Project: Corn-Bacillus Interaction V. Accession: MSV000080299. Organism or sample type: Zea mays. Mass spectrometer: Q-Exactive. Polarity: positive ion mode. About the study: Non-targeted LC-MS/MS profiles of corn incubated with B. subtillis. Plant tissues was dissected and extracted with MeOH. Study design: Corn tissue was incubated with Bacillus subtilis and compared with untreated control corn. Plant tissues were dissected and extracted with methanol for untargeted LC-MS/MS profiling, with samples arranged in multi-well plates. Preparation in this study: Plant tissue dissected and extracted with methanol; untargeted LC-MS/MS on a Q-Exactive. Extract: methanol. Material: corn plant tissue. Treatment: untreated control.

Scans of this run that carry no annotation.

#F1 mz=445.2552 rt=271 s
335.2634, 7
279.1268, 2
261.2255, 2
243.2144, 2
189.1468, 9
188.1436, 44
169.0284, 5
161.1348, 2
133.0649, 100
129.0563, 2
119.0865, 2
113.0006, 2
107.0865, 2
105.0700, 19

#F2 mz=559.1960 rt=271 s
395.1527, 5
233.0814, 6
185.0597, 5
164.0802, 7
163.0756, 75
161.0600, 48
147.0454, 11
137.0614, 21
133.0664, 12
132.0546, 15
131.0493, 100
105.0707, 5
103.0551, 6
90.9770, 5

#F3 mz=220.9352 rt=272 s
180.0680, 4
178.1227, 38
164.8015, 3
163.0765, 5
163.0394, 24
157.9758, 3
153.9818, 4
135.0457, 10
119.0493, 32
111.9695, 3
91.0542, 14
90.9767, 100
87.0450, 3
84.9606, 2

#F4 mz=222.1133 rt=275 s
222.1164, 100
200.9756, 62
178.1254, 35
177.9591, 51
163.0392, 30
159.9694, 83
156.9848, 18
155.9749, 73
149.0256, 25
141.9589, 98
135.0456, 19
131.9743, 39
119.0493, 42
113.9638, 99

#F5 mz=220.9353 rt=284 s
180.0674, 3
178.1230, 45
163.0777, 16
163.0648, 4
163.0413, 36
163.0265, 5
157.9758, 3
139.9639, 3
135.0455, 6
133.0663, 3
119.0493, 42
111.9693, 4
91.0553, 11
90.9768, 100

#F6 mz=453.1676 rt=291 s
453.1674, 100
413.2725, 2

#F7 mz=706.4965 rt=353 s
664.4570, 11
663.4537, 29
608.3945, 16
607.3912, 45
577.5143, 8
576.5071, 8
552.3318, 14
551.3283, 48
496.2690, 28
495.2659, 100
440.2065, 13
439.2032, 55
383.1408, 30
327.0778, 12

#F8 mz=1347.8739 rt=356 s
687.4388, 4
686.4395, 38
685.4358, 100
666.4602, 3
665.4621, 3
607.3889, 5
575.5029, 5
551.3289, 6
497.2719, 4
496.2699, 4
495.2655, 11
440.2083, 3
439.2032, 8
383.1397, 5

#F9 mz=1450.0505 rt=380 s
763.5592, 2
762.5651, 5
738.5381, 14
737.5359, 55
736.5344, 100
735.5094, 5
624.5188, 5
623.5114, 5
262.2577, 5
184.0748, 3
134.9818, 12
109.1021, 2
95.0863, 2
81.0709, 5

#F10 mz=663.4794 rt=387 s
551.3282, 8
496.2704, 6
495.2663, 15
439.2027, 11
383.1412, 7
327.0777, 6
178.0580, 10
177.0548, 100
146.0939, 5
145.0284, 26
124.0810, 6
117.0910, 7
102.0675, 6
80.0546, 5

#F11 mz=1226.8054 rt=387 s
447.3556, 1
260.1727, 17
259.1692, 100
220.1815, 2
219.1746, 9
219.1022, 2
217.1592, 2
204.1132, 2
203.1067, 16
188.0860, 2
163.1136, 2
163.0412, 2
161.0983, 2

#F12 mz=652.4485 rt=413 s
552.3337, 44
551.3273, 57
496.2715, 57
495.2667, 100
439.2042, 65
383.1416, 52
168.1096, 36
146.0938, 51
133.0876, 40
124.0811, 50
117.0911, 55
102.0688, 68
89.0608, 40
80.0553, 36
